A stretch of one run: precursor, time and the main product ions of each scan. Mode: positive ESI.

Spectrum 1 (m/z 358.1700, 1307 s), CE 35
mass <- c(340.340, 196.031, 178.051, 151.017, 341.183, 296.294, 294.975)
RelativeIntensity <- c(999, 226, 174, 47, 45, 34, 28)

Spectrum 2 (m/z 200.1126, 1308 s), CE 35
mass <- c(158.973, 182.983, 182.014, 154.171, 157.956, 172.042, 151.972, 84.049, 164.046, 170.176, 127.889, 96.959, 139.846, 122.076)
RelativeIntensity <- c(999, 992, 699, 210, 201, 142, 115, 93, 92, 84, 77, 76, 75, 73)

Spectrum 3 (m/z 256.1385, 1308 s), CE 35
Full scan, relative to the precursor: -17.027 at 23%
mass <- c(239.036, 238.054, 123.980, 228.005, 212.013, 130.049, 171.012, 155.096, 209.931, 191.999, 220.947, 113.888, 235.103, 155.946)
RelativeIntensity <- c(999, 928, 277, 271, 265, 211, 168, 120, 112, 106, 101, 82, 80, 64)

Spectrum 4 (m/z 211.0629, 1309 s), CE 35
mass <- c(192.996, 104.908, 193.875, 120.998, 122.971, 147.008, 86.889)
RelativeIntensity <- c(999, 122, 51, 41, 39, 31, 28)

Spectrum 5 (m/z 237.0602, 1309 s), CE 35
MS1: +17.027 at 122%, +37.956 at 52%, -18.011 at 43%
mass <- c(166.040, 167.051, 219.012, 151.019, 191.976, 221.107, 191.042, 209.120, 180.126, 219.945, 195.941)
RelativeIntensity <- c(999, 194, 111, 89, 56, 56, 35, 34, 31, 29, 23)

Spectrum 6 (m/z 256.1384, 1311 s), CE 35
mass <- c(238.209, 239.095, 123.979, 129.972, 155.080, 210.126, 228.082, 211.958, 130.946, 134.928, 220.236, 114.054, 214.933, 214.114)
RelativeIntensity <- c(999, 834, 542, 360, 265, 241, 192, 184, 151, 128, 105, 94, 86, 82)

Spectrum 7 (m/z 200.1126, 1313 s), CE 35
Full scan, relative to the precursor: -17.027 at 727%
mass <- c(158.885, 183.071, 182.124, 157.877, 153.943, 155.938, 172.084, 190.892, 164.069, 125.907, 121.091, 135.990, 123.057, 176.921)
RelativeIntensity <- c(999, 528, 418, 132, 131, 90, 88, 63, 57, 39, 39, 39, 36, 33)

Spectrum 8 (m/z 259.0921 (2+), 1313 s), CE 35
mass <- c(129.997, 218.007, 240.908, 213.042, 198.932, 231.002, 145.986, 217.347, 169.038)
RelativeIntensity <- c(999, 100, 97, 57, 57, 42, 31, 26, 21)

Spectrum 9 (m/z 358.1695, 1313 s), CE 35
mass <- c(340.418, 178.063, 196.145, 339.768, 312.114, 313.983, 147.970, 160.071, 296.258, 313.359, 298.026, 268.044, 294.991, 270.335)
RelativeIntensity <- c(999, 881, 633, 350, 191, 151, 137, 92, 90, 72, 67, 50, 46, 42)

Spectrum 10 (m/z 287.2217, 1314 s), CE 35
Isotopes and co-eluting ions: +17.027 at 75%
mass <- c(268.958, 245.936, 240.972, 224.957, 203.012, 270.154, 268.159, 222.928, 243.238, 258.993, 227.132, 174.949, 242.218, 244.132)
RelativeIntensity <- c(999, 884, 393, 297, 276, 214, 213, 209, 169, 158, 149, 149, 101, 99)

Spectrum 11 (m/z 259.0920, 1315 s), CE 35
mass <- c(129.892, 241.096, 199.077, 218.001, 213.068, 231.079, 145.992, 169.016)
RelativeIntensity <- c(999, 101, 62, 61, 33, 28, 27, 24)

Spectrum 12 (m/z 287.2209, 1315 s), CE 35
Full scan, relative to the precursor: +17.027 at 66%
mass <- c(268.977, 245.945, 241.000, 224.963, 175.144, 245.101, 242.902, 203.154, 259.102, 268.332, 212.976, 270.084, 222.949, 187.153)
RelativeIntensity <- c(999, 838, 401, 357, 257, 180, 176, 174, 174, 158, 148, 144, 144, 99)

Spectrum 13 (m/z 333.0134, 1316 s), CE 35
mass <- c(314.113, 315.154, 291.931, 287.019, 170.061, 152.140, 243.096, 288.797, 107.982, 122.968, 273.262)
RelativeIntensity <- c(999, 350, 263, 115, 96, 39, 34, 32, 30, 24, 22)

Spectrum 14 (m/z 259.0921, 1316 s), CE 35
mass <- c(129.904, 241.112, 199.011)
RelativeIntensity <- c(999, 62, 50)

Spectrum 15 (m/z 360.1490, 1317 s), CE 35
mass <- c(342.771, 324.772, 341.353, 342.104, 195.899, 314.178, 258.151, 332.152, 197.851, 315.799, 266.121, 180.224, 354.684, 328.289)
RelativeIntensity <- c(999, 804, 787, 281, 110, 104, 99, 87, 87, 84, 69, 63, 56, 52)

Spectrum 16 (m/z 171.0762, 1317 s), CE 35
mass <- c(88.926, 152.961, 138.895, 124.851, 143.108, 154.169, 71.979, 135.005, 99.079, 97.065, 150.134, 126.915, 92.914, 130.006)
RelativeIntensity <- c(999, 628, 285, 234, 168, 162, 127, 114, 91, 68, 55, 51, 51, 49)

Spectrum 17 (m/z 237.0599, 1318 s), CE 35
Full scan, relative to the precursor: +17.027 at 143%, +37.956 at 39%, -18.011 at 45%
mass <- c(165.978, 166.985, 151.012, 219.110, 192.037, 221.094, 220.036, 209.036, 180.138, 191.190)
RelativeIntensity <- c(999, 178, 91, 66, 55, 50, 36, 36, 30, 25)

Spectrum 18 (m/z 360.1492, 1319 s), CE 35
mass <- c(324.908, 196.033, 350.851, 288.709, 314.187, 198.011, 296.070, 297.007, 323.737, 306.344, 145.002, 332.048, 316.326, 302.292)
RelativeIntensity <- c(999, 532, 411, 335, 262, 246, 195, 183, 153, 135, 133, 122, 117, 110)

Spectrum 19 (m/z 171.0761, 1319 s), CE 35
mass <- c(88.906, 153.092, 138.969, 124.955, 154.095, 142.874, 99.028, 71.914, 110.961, 162.028, 70.973, 109.087, 126.980, 135.013)
RelativeIntensity <- c(999, 500, 314, 216, 161, 119, 103, 101, 61, 60, 58, 47, 41, 37)

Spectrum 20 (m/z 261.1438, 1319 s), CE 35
mass <- c(243.101, 131.992, 220.089, 129.999, 147.916, 215.124, 200.961, 130.933, 201.955, 244.196, 219.151, 231.104, 225.211, 160.180)
RelativeIntensity <- c(999, 539, 427, 391, 261, 254, 182, 168, 130, 100, 79, 69, 62, 60)

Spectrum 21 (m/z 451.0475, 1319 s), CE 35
mass <- c(433.108, 289.111, 404.852, 322.089, 391.193, 244.988, 311.224, 407.113, 340.154, 359.219, 434.023, 283.108, 271.048, 321.159)
RelativeIntensity <- c(999, 460, 388, 340, 316, 245, 205, 201, 178, 165, 135, 128, 104, 96)

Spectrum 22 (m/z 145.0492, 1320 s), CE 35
mass <- c(126.907, 98.901)
RelativeIntensity <- c(999, 250)

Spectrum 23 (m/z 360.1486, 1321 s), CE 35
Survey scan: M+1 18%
mass <- c(314.038, 324.915, 324.283, 350.664, 288.840, 163.100, 328.131, 178.161, 332.340, 213.093, 197.982, 295.090, 227.881, 300.127)
RelativeIntensity <- c(999, 879, 871, 250, 245, 244, 224, 222, 200, 175, 163, 154, 144, 140)

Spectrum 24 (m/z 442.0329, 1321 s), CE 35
mass <- c(313.019, 423.939, 369.991, 423.204, 131.847, 396.056, 367.839, 424.780, 315.268, 385.713, 268.072, 381.394, 269.206, 217.120)
RelativeIntensity <- c(999, 859, 789, 589, 472, 463, 310, 289, 285, 265, 252, 246, 214, 200)

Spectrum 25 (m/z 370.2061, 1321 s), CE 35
mass <- c(132.061, 352.269, 307.979, 353.066, 323.976, 329.065, 328.145, 335.214, 351.053, 227.048, 147.972)
RelativeIntensity <- c(999, 238, 69, 60, 54, 50, 41, 40, 33, 30, 21)

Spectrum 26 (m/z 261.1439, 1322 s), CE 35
mass <- c(243.051, 219.959, 132.011, 129.957, 147.976, 233.172, 215.108, 86.027, 244.056, 201.106, 202.047, 131.104, 217.085, 224.880)
RelativeIntensity <- c(999, 575, 380, 297, 216, 169, 146, 117, 95, 79, 66, 65, 50, 42)

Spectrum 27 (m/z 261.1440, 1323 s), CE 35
mass <- c(219.846, 242.995, 132.040, 130.010, 148.087, 215.173, 201.074, 230.847, 237.851, 233.211, 130.954, 83.999, 151.153, 217.069)
RelativeIntensity <- c(999, 781, 327, 292, 197, 134, 128, 111, 89, 89, 87, 70, 55, 44)

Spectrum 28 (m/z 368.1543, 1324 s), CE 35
mass <- c(350.214, 132.061, 322.750, 340.956, 324.014, 206.124, 295.139, 351.190, 308.712, 309.369, 259.949, 188.117, 342.074, 335.995)
RelativeIntensity <- c(999, 745, 393, 362, 343, 296, 200, 175, 150, 120, 107, 88, 82, 78)

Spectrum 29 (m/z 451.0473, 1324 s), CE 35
mass <- c(432.930, 391.129, 407.192, 318.393, 347.117, 391.943, 317.094, 245.015, 275.211, 321.863, 404.351, 359.011, 358.103, 289.129)
RelativeIntensity <- c(999, 904, 412, 266, 220, 220, 207, 156, 153, 149, 141, 132, 129, 128)

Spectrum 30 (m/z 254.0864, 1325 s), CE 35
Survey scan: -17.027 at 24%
mass <- c(218.888, 235.900, 210.040, 226.104, 208.094, 150.904, 206.094, 197.069)
RelativeIntensity <- c(999, 342, 173, 63, 62, 53, 27, 23)

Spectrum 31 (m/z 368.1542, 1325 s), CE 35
mass <- c(132.071, 349.863, 206.221, 351.079, 129.895, 239.084, 338.242, 280.220, 220.262, 231.936, 159.934, 345.212, 324.011, 216.944)
RelativeIntensity <- c(999, 688, 319, 316, 144, 138, 132, 121, 110, 108, 91, 86, 85, 79)

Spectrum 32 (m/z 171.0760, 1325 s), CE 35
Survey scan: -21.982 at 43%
mass <- c(153.034, 89.061, 142.992, 138.847, 154.128, 125.069, 127.001, 71.909, 111.049, 115.012, 129.138, 135.120, 96.952, 67.013)
RelativeIntensity <- c(999, 994, 335, 270, 255, 160, 95, 86, 85, 82, 79, 68, 61, 32)

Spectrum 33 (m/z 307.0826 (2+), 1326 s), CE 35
mass <- c(355.078, 129.937, 298.559, 484.148, 275.535, 269.575, 242.678, 538.184, 409.103, 164.148, 289.028, 276.209, 176.066, 380.953)
RelativeIntensity <- c(999, 843, 728, 646, 393, 344, 317, 124, 115, 110, 100, 74, 64, 56)

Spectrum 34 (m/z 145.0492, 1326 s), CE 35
mass <- c(126.888, 98.908)
RelativeIntensity <- c(999, 252)

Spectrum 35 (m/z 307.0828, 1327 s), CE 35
mass <- c(130.037, 289.094, 164.108, 243.171, 299.187, 270.184, 261.137, 179.022, 131.961, 175.876, 231.044, 288.019)
RelativeIntensity <- c(999, 135, 116, 58, 45, 44, 38, 35, 34, 34, 30, 20)

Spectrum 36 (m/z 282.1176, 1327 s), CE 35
mass <- c(199.945, 235.915, 254.024, 266.082, 265.021, 264.023, 173.941, 169.890, 222.091, 247.143, 172.054, 129.981, 240.268, 240.933)
RelativeIntensity <- c(999, 849, 751, 619, 536, 485, 289, 263, 207, 140, 105, 97, 82, 77)

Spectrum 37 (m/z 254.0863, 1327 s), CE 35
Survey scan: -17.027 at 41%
mass <- c(236.786, 218.985, 236.057, 210.262, 206.161, 208.143, 209.106, 194.084, 176.093, 213.002)
RelativeIntensity <- c(999, 820, 233, 97, 37, 36, 33, 31, 23, 21)

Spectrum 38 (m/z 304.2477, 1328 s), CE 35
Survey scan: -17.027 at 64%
mass <- c(286.090, 286.970, 262.956, 257.825, 202.050, 223.083, 260.065, 267.803, 129.978, 240.178, 256.313, 199.174, 229.128, 288.991)
RelativeIntensity <- c(999, 700, 276, 128, 93, 74, 71, 69, 67, 55, 52, 45, 41, 40)

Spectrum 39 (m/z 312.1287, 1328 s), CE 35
mass <- c(183.032, 294.051, 270.977, 295.008, 284.182, 164.956, 132.107, 266.092, 129.955, 147.003, 277.184, 267.204, 302.743, 180.976)
RelativeIntensity <- c(999, 250, 241, 203, 98, 81, 63, 62, 60, 46, 37, 27, 24, 23)

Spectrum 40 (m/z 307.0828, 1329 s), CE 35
mass <- c(129.929, 163.986, 261.011, 289.058, 176.097, 243.186, 299.320, 230.987)
RelativeIntensity <- c(999, 86, 83, 74, 58, 55, 28, 21)

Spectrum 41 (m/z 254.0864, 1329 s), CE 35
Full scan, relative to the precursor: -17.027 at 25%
mass <- c(236.830, 219.019, 235.941, 210.155, 151.024, 205.979, 226.156)
RelativeIntensity <- c(999, 685, 271, 110, 53, 27, 21)

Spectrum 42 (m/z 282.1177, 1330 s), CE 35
mass <- c(199.998, 266.057, 264.060, 236.091, 265.045, 254.105, 174.003, 111.018, 263.176, 252.737, 129.907, 237.979, 266.929, 237.145)
RelativeIntensity <- c(999, 681, 488, 387, 367, 329, 264, 218, 192, 151, 140, 140, 123, 111)

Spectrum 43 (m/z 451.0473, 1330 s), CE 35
mass <- c(433.071, 391.078, 289.205, 406.309, 386.751, 271.099, 406.963, 342.108, 317.057, 315.380, 321.985, 405.179, 267.058, 377.045)
RelativeIntensity <- c(999, 620, 311, 204, 170, 139, 136, 128, 119, 114, 88, 82, 79, 71)

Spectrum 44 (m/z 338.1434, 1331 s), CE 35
mass <- c(129.956, 292.011, 320.075, 132.117, 291.308, 208.968, 162.996, 321.070, 293.955, 308.222, 202.035, 203.972, 219.890, 257.231)
RelativeIntensity <- c(999, 446, 155, 84, 74, 56, 55, 54, 44, 38, 35, 25, 25, 24)

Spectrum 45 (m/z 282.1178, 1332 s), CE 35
mass <- c(199.853, 263.941, 235.972, 266.040, 254.114, 173.911, 246.250, 263.226, 176.073, 239.140, 205.939, 243.875, 219.887, 205.176)
RelativeIntensity <- c(999, 844, 606, 593, 549, 298, 252, 230, 175, 154, 137, 132, 124, 109)

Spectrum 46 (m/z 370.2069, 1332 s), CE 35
mass <- c(132.097, 352.082, 208.083, 353.108, 340.216, 322.800, 227.288, 341.255, 310.324, 342.691, 254.100, 328.093, 309.098, 289.149)
RelativeIntensity <- c(999, 246, 91, 77, 60, 54, 44, 41, 40, 39, 38, 37, 37, 36)

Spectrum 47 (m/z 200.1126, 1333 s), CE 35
mass <- c(183.097, 181.987, 158.862, 154.044, 164.069, 112.063, 129.094, 172.190, 107.119, 126.013, 127.873, 129.949, 83.037, 170.089)
RelativeIntensity <- c(999, 667, 550, 257, 162, 113, 76, 76, 76, 64, 64, 60, 58, 52)

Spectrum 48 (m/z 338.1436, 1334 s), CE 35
mass <- c(129.930, 291.879, 320.074, 201.965, 208.893, 132.076, 176.144, 207.182, 277.867, 308.073, 324.221, 293.003, 320.988, 294.040)
RelativeIntensity <- c(999, 521, 175, 94, 79, 69, 68, 50, 30, 27, 26, 26, 25, 23)

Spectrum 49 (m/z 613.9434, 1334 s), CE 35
mass <- c(484.173, 355.121, 595.128, 485.179, 356.165, 596.295, 409.123, 466.206)
RelativeIntensity <- c(999, 586, 202, 179, 139, 70, 32, 25)

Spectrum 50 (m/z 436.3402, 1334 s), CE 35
mass <- c(390.980, 418.144, 376.446, 307.152, 289.119, 149.015)
RelativeIntensity <- c(999, 85, 44, 42, 35, 24)

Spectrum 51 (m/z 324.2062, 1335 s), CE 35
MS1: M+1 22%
mass <- c(268.162, 212.100)
RelativeIntensity <- c(999, 28)

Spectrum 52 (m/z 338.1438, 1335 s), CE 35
mass <- c(129.997, 292.016, 208.836, 320.102, 132.034, 234.029, 293.107, 162.965, 207.131, 202.036, 307.948, 294.161, 176.134, 283.119)
RelativeIntensity <- c(999, 473, 122, 83, 70, 40, 40, 40, 31, 28, 26, 26, 25, 24)

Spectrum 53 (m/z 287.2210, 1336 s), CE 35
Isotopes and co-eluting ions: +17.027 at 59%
mass <- c(224.928, 269.261, 203.108, 222.770, 259.173, 125.093, 244.043, 174.951, 191.100, 217.008, 105.050, 270.214, 186.913, 251.103)
RelativeIntensity <- c(999, 912, 758, 408, 264, 263, 246, 217, 184, 179, 174, 172, 168, 164)

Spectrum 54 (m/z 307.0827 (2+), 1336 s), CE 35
mass <- c(355.060, 129.925, 298.660, 484.137, 275.668, 269.682, 242.723, 538.131, 485.137, 179.020, 356.139, 409.087, 261.194, 176.095)
RelativeIntensity <- c(999, 996, 973, 636, 490, 392, 351, 168, 123, 117, 112, 107, 51, 50)

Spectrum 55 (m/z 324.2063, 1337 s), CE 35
mass <- c(268.132, 212.114)
RelativeIntensity <- c(999, 34)

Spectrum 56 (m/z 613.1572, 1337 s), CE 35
mass <- c(484.233, 355.147, 595.230, 466.169, 409.167, 538.188)
RelativeIntensity <- c(999, 780, 238, 55, 44, 35)

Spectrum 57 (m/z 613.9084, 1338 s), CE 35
mass <- c(484.097, 355.092, 595.200, 485.189, 356.183, 596.293, 409.250, 538.223, 466.281)
RelativeIntensity <- c(999, 668, 208, 191, 123, 70, 51, 31, 28)

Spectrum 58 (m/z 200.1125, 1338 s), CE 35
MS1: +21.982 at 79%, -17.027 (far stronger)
mass <- c(183.032, 182.021, 158.916, 154.047, 151.905, 164.096, 171.993, 101.966, 108.003, 84.084, 111.956, 110.078, 138.138, 146.064)
RelativeIntensity <- c(999, 772, 375, 167, 157, 116, 86, 79, 77, 74, 71, 62, 60, 58)

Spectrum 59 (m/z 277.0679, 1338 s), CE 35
mass <- c(235.192, 259.183, 231.170, 189.102, 154.946, 213.091, 249.053, 204.803, 203.177, 219.180, 241.027, 233.149, 187.896, 186.999)
RelativeIntensity <- c(999, 200, 101, 55, 54, 43, 31, 29, 28, 23, 23, 23, 22, 21)

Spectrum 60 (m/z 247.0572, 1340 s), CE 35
mass <- c(229.175, 232.002, 201.041, 219.198, 120.982, 230.166, 205.188, 118.968, 148.986, 134.063, 161.050, 163.037, 215.097, 129.951)
RelativeIntensity <- c(999, 228, 205, 156, 142, 140, 130, 111, 100, 99, 75, 59, 51, 46)

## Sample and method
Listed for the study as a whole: Petroselinum crispum, blank sample
MS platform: LTQ-FT (Thermo Fisher Scientific)
This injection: organism: Petroselinum crispum; tissue: shoot; treatment: greenhouse grown
Data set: LC-MS analysis of parsley
Accession: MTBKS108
